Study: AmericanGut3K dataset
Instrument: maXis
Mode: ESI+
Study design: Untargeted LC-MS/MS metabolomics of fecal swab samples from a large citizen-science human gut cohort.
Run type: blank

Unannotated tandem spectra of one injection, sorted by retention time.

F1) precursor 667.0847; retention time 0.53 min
123.998(12); 204.972(7); 330.791(8); 331.968(7); 334.932(9); 540.007(17); 558.006(11); 605.830(7); 622.032(100); 623.019(13)

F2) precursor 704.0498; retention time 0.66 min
84.910(4); 644.008(100); 645.010(12); 645.035(9)

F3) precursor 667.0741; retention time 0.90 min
135.002(11); 388.952(7); 393.971(9); 411.992(7); 477.995(12); 539.996(13); 558.018(7); 609.948(9); 622.030(100); 623.040(17)

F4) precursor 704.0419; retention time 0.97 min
83.024(5); 622.025(6); 644.014(100); 645.019(11)

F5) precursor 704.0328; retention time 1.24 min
293.171(4); 402.839(6); 452.857(4); 532.824(4); 569.583(5); 644.014(100); 645.009(13)

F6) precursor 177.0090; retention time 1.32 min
88.013(42); 91.055(42); 106.992(40); 119.084(87); 128.949(79); 133.011(50); 148.016(39); 150.012(40); 158.002(74); 158.969(100)

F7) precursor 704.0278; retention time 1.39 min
232.969(7); 306.048(6); 308.852(6); 372.998(7); 526.802(9); 582.013(7); 602.023(8); 612.310(7); 644.010(100); 645.012(12)

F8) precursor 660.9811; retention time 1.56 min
134.998(100); 286.857(53); 333.884(53); 391.057(56); 486.911(44); 551.775(42); 573.231(56); 635.283(62); 643.118(47); 660.978(44)

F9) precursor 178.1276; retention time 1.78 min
91.056(26); 117.935(35); 119.052(100); 119.086(15); 145.944(23); 150.010(19); 168.918(23)

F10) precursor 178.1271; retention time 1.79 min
91.055(100); 115.980(37); 119.049(95); 128.951(49); 133.067(49); 146.968(25)

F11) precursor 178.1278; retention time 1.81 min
116.993(54); 117.029(33); 117.076(70); 119.048(100); 122.019(43); 142.996(72); 146.950(59)

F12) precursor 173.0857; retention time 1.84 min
112.047(68); 136.932(53); 150.016(58); 150.962(100)

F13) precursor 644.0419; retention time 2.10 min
161.028(100); 178.993(59); 315.807(74); 318.975(59); 333.989(62); 392.860(72); 447.064(79); 467.775(85); 499.759(64); 544.913(100)

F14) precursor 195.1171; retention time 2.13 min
89.057(18); 122.058(9); 133.085(56); 135.043(14); 140.952(8); 141.974(8); 151.098(10); 177.110(11); 179.992(8); 195.121(100)

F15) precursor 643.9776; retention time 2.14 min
135.003(74); 226.087(89); 357.038(61); 383.056(66); 511.029(68); 542.908(66); 587.158(74); 606.044(100); 608.100(63); 616.943(76)

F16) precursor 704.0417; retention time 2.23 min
110.058(7); 195.100(8); 209.004(7); 329.958(7); 448.920(6); 521.786(6); 613.968(11); 644.012(100); 645.018(8); 645.152(10)

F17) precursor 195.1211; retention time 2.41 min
89.061(27); 118.991(12); 133.087(31); 135.036(13); 147.957(8); 151.003(11); 151.106(12); 153.138(8); 172.983(10); 195.122(100)

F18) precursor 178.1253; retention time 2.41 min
95.015(5); 119.048(23); 150.017(6); 165.095(7); 178.122(100)

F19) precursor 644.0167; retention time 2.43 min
134.999(7); 276.098(7); 350.941(8); 367.027(7); 369.095(7); 401.014(7); 508.757(9); 521.327(8); 563.878(19); 644.014(100)

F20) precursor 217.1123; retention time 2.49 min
113.060(67); 115.071(64); 147.121(76); 151.971(60); 174.995(100); 191.075(57); 198.986(67)

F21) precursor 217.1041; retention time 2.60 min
95.089(15); 153.014(11); 157.026(5); 159.112(6); 173.087(8); 175.002(14); 194.966(10); 200.128(9); 215.120(8); 217.102(100)

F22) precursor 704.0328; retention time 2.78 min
360.815(10); 387.969(10); 478.844(11); 507.059(10); 510.935(19); 601.104(13); 612.342(10); 644.009(100); 645.020(19); 648.852(10)

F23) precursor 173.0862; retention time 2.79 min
113.985(53); 131.930(37); 141.101(43); 150.017(100)

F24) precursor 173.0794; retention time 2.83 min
77.008(5); 84.961(4); 122.021(5); 132.002(5); 132.101(3); 133.001(3); 150.016(22); 155.074(3); 157.983(5); 173.078(100)

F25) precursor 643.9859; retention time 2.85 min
221.147(61); 250.953(92); 285.222(55); 406.865(58); 412.810(55); 445.208(100); 453.044(74); 514.859(53); 600.926(53); 604.990(71)

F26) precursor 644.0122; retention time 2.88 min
164.924(6); 291.003(8); 345.188(7); 357.027(6); 444.836(7); 459.146(5); 474.943(6); 520.730(10); 531.263(9); 644.010(100)

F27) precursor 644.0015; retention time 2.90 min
198.936(6); 264.091(5); 266.922(5); 374.919(6); 489.784(6); 491.980(5); 494.544(6); 552.770(7); 641.284(11); 644.011(100)

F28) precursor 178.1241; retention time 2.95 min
119.048(40); 134.983(10); 153.015(7); 158.056(7); 158.979(6); 178.122(100)

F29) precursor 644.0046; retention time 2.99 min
117.088(8); 205.084(8); 247.213(11); 273.024(8); 355.070(8); 383.066(8); 462.970(8); 546.841(9); 580.089(7); 644.011(100)

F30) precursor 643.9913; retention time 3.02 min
135.002(81); 222.950(60); 229.039(83); 235.992(100); 442.976(69); 458.856(57); 498.915(86); 598.991(69); 606.906(57); 641.512(62)

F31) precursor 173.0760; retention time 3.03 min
104.005(8); 132.003(14); 132.977(8); 144.003(7); 144.961(7); 149.938(6); 150.016(5); 155.104(5); 173.079(100)

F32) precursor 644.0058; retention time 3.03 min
133.090(11); 226.930(9); 354.930(9); 361.310(8); 382.041(11); 428.835(8); 444.958(9); 497.974(8); 529.708(8); 644.010(100)

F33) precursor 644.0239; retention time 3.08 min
85.099(82); 206.942(70); 304.936(73); 325.281(82); 409.827(76); 416.740(85); 445.387(76); 523.876(85); 561.005(73); 566.817(100)

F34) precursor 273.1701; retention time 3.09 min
89.062(9); 95.085(12); 141.096(12); 151.031(11); 173.123(10); 197.123(10); 231.975(17); 233.080(9); 255.160(9); 273.168(100)

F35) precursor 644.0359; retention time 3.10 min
183.942(82); 224.950(88); 304.933(88); 309.011(70); 322.960(100); 344.978(70); 346.875(79); 446.840(70); 516.977(70); 584.331(73)

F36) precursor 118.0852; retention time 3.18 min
117.069(14); 118.086(100); 118.120(13)

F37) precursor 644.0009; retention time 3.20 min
173.175(5); 177.110(7); 229.961(7); 271.927(7); 367.853(8); 454.969(6); 469.296(8); 493.389(7); 532.975(5); 644.007(100)

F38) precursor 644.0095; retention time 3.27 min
245.154(9); 327.032(7); 383.141(6); 386.917(7); 440.921(6); 470.963(6); 478.121(7); 510.890(7); 599.190(10); 644.014(100)

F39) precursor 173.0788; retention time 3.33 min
87.044(18); 88.049(7); 90.989(5); 92.948(6); 125.983(7); 132.002(6); 150.019(12); 154.095(6); 163.971(8); 173.078(100)

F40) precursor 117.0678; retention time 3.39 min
115.051(16); 117.067(100)

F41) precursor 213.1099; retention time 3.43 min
83.020(9); 109.015(10); 125.989(8); 133.090(15); 139.074(9); 193.930(8); 195.125(95); 196.128(22); 197.111(10); 213.111(100)

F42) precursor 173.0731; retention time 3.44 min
121.035(10); 143.074(11); 150.011(11); 155.075(5); 173.076(100)

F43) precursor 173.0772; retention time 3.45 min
127.093(5); 132.004(16); 132.999(5); 145.104(6); 150.017(13); 173.080(100)

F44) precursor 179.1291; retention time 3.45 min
91.055(82); 113.937(29); 119.048(97); 122.060(32); 137.949(55); 138.972(55); 154.941(37); 163.136(72); 179.130(100)

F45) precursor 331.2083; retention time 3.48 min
105.035(54); 123.088(75); 132.988(52); 135.001(100); 149.057(43); 218.079(43); 219.952(45); 228.938(45); 233.964(41); 329.182(39)

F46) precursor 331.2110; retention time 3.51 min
80.948(8); 117.994(7); 128.964(6); 149.062(10); 174.993(6); 202.929(6); 220.927(6); 288.005(7); 289.173(7); 331.208(100)

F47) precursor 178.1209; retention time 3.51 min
80.991(8); 105.030(7); 118.992(9); 119.051(17); 128.955(5); 133.070(7); 145.001(9); 149.021(9); 178.122(100)

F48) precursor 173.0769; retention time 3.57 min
87.045(5); 91.052(4); 111.076(3); 122.016(4); 139.082(6); 149.943(6); 150.014(16); 173.077(100)

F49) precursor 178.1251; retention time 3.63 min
91.055(13); 119.049(10); 131.002(4); 178.122(100)

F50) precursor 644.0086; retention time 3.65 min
226.898(9); 399.244(7); 409.855(9); 429.769(9); 504.003(10); 546.160(8); 557.402(9); 601.811(8); 642.150(8); 644.008(100)

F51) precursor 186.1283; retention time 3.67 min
83.089(10); 91.051(15); 93.040(9); 98.975(9); 127.094(26); 145.104(26); 146.961(9); 163.116(100); 163.936(9); 186.132(20)

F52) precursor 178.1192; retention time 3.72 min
117.067(6); 119.049(12); 120.055(9); 123.118(7); 132.956(4); 155.035(4); 178.123(100)

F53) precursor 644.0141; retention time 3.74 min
133.088(10); 316.826(7); 345.884(9); 356.993(7); 425.032(10); 494.849(10); 519.007(7); 556.534(9); 567.986(8); 644.015(100)

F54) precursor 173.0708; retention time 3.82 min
118.908(25); 132.001(64); 150.012(100); 154.095(25)

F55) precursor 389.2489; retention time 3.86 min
135.079(7); 175.132(8); 207.044(6); 253.211(7); 278.981(11); 295.234(6); 340.706(11); 349.049(6); 387.230(6); 389.249(100)

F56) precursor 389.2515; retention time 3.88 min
113.098(9); 123.947(7); 149.025(10); 167.032(8); 169.002(8); 218.102(8); 249.126(8); 261.107(11); 346.926(7); 389.251(100)

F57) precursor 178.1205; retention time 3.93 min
119.049(21); 125.965(4); 153.981(3); 158.972(4); 160.040(4); 178.122(100)

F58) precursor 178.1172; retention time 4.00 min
91.053(33); 119.050(100); 132.066(39); 158.964(45)

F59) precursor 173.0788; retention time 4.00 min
113.100(8); 131.943(4); 132.003(12); 148.015(4); 150.014(23); 153.980(5); 155.135(6); 173.078(100)

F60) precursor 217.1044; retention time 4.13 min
148.017(10); 174.076(8); 212.950(9); 217.103(100)

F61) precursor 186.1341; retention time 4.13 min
75.027(11); 77.006(7); 100.077(8); 127.093(19); 143.962(8); 145.103(34); 163.114(100); 164.121(16); 181.124(17); 186.131(8)

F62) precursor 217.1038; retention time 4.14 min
95.019(7); 105.039(10); 111.045(11); 133.929(7); 137.061(10); 140.955(7); 156.981(7); 158.935(8); 212.007(8); 217.105(100)

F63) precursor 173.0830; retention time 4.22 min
132.003(100); 137.989(31); 150.011(92); 154.988(59)

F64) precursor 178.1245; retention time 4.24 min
91.053(8); 105.086(6); 119.050(25); 131.999(7); 135.934(4); 136.928(7); 154.936(6); 154.968(7); 178.123(100)

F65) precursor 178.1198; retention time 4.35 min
101.943(5); 119.052(20); 153.978(4); 178.123(100)

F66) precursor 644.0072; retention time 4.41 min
146.998(8); 204.978(9); 338.901(8); 350.812(9); 355.907(7); 397.278(8); 436.910(10); 578.901(8); 599.989(8); 644.011(100)

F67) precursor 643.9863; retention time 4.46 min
89.057(70); 142.945(85); 175.052(67); 299.137(100); 375.659(79); 380.961(67); 500.993(79); 580.192(85); 580.982(79); 596.848(97)

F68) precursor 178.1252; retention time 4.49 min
76.928(22); 119.048(100); 130.997(26)

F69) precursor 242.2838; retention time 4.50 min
78.929(4); 83.022(8); 109.101(8); 140.978(10); 142.155(17); 196.962(7); 206.201(5); 219.013(5); 227.159(5); 242.286(100)

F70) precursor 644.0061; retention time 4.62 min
135.004(10); 236.941(9); 322.135(13); 338.954(8); 355.197(11); 526.949(9); 585.876(8); 602.376(10); 607.887(12); 644.014(100)

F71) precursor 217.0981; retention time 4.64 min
184.630(100); 184.930(44); 193.064(56)

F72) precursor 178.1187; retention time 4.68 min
91.053(7); 119.051(20); 120.055(4); 121.062(5); 148.958(6); 159.115(7); 178.123(100)

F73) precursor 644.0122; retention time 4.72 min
113.964(8); 135.006(7); 173.079(10); 196.120(8); 298.195(6); 333.025(6); 399.239(8); 563.346(8); 601.959(7); 644.010(100)

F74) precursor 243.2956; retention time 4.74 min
95.083(8); 97.061(9); 130.156(12); 142.159(100); 143.162(9); 167.141(8); 184.206(15); 186.198(8); 186.221(42); 219.187(9)

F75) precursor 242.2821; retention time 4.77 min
142.162(18); 143.159(3); 184.206(4); 186.223(6); 189.131(1); 202.107(1); 203.165(2); 223.148(2); 242.285(100)

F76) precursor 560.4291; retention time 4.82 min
101.059(11); 117.092(46); 175.133(54); 233.174(27); 270.106(10); 291.220(27); 326.129(13); 541.397(65); 543.417(10); 558.419(100)

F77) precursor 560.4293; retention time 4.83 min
117.091(87); 175.134(72); 176.138(11); 233.174(37); 291.217(21); 425.308(15); 541.394(84); 542.408(20); 558.423(100); 560.429(12)

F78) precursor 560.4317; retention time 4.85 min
115.074(12); 117.091(45); 175.133(61); 176.135(10); 233.171(33); 291.215(12); 541.397(56); 542.396(25); 558.422(100); 560.435(11)

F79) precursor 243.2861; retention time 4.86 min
95.091(6); 142.160(35); 143.163(9); 144.170(5); 149.137(3); 179.004(3); 184.206(7); 186.223(17); 201.071(3); 243.287(100)

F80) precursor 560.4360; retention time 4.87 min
117.090(50); 175.133(42); 233.171(13); 291.213(15); 337.416(7); 349.258(11); 541.395(84); 542.382(21); 558.424(100); 560.433(14)

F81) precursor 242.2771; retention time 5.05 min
85.100(31); 128.910(32); 141.124(15); 142.158(100); 148.018(20); 159.117(20); 186.226(16); 187.994(15); 199.938(17); 226.074(20)

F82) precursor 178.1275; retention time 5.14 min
91.056(15); 119.048(100); 120.053(29); 151.939(35)

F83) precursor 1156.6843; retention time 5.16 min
212.164(16); 258.108(14); 318.200(13); 488.269(13); 601.354(13); 669.442(19); 858.500(15); 945.511(26); 946.512(14); 1156.669(100)

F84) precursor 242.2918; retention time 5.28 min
85.100(58); 105.034(56); 125.091(42); 142.170(68); 187.226(38); 202.118(100); 209.159(66); 225.875(58)

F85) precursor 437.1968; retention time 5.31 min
120.087(11); 160.120(14); 169.099(13); 227.212(14); 242.885(11); 247.083(10); 382.988(10); 401.013(16); 408.159(13); 437.192(100)

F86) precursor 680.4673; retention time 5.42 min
131.075(33); 162.977(34); 284.266(42); 292.048(34); 292.847(34); 308.891(46); 405.973(34); 451.010(64); 676.461(34); 680.463(100)

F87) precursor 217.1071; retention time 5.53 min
112.048(12); 130.004(9); 133.929(6); 144.095(8); 155.146(12); 180.919(5); 194.942(8); 202.141(9); 217.104(100)

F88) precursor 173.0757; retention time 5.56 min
101.057(11); 132.003(13); 132.888(7); 132.932(6); 157.085(6); 173.078(100)

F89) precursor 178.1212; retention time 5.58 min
91.055(13); 119.051(30); 138.985(6); 148.084(5); 178.122(100)

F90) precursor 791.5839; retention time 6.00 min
117.090(82); 156.989(26); 176.134(25); 177.115(25); 363.760(28); 399.249(29); 521.116(33); 602.065(26); 746.943(32); 791.586(100)

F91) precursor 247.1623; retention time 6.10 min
83.062(9); 124.087(100); 125.086(6); 165.113(13); 182.071(10); 184.981(6); 189.116(7); 205.967(8)

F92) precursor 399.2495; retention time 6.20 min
77.006(9); 86.096(11); 101.099(43); 199.073(68); 207.010(14); 243.096(10); 299.163(100); 300.171(20); 397.294(12); 399.253(100)

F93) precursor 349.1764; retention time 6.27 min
83.079(11); 109.103(8); 147.056(9); 232.060(8); 263.127(8); 265.042(9); 275.906(7); 290.987(7); 308.193(7); 349.181(100)

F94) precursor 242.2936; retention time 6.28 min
85.102(100); 99.115(32); 161.041(33); 186.218(48)

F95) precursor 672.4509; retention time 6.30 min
87.044(15); 99.121(12); 107.090(11); 147.111(14); 162.997(10); 203.130(25); 377.026(13); 436.312(10); 492.466(11); 672.449(100)

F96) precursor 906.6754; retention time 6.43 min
86.095(9); 117.091(16); 118.093(9); 175.137(12); 301.914(11); 482.968(12); 581.420(10); 599.013(11); 889.644(10); 906.682(100)

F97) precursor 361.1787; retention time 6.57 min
77.007(7); 107.964(5); 121.035(9); 131.080(6); 149.025(14); 267.262(6); 327.273(6); 330.856(9); 342.257(6); 361.174(100)

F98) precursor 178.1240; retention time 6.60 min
91.054(12); 119.050(12); 156.057(11); 178.123(100)

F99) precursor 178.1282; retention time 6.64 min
119.049(100)

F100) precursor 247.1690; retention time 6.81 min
97.063(9); 98.986(6); 124.087(100); 125.091(23); 148.091(14); 185.126(10); 203.128(8); 206.148(7); 231.106(7); 247.168(18)
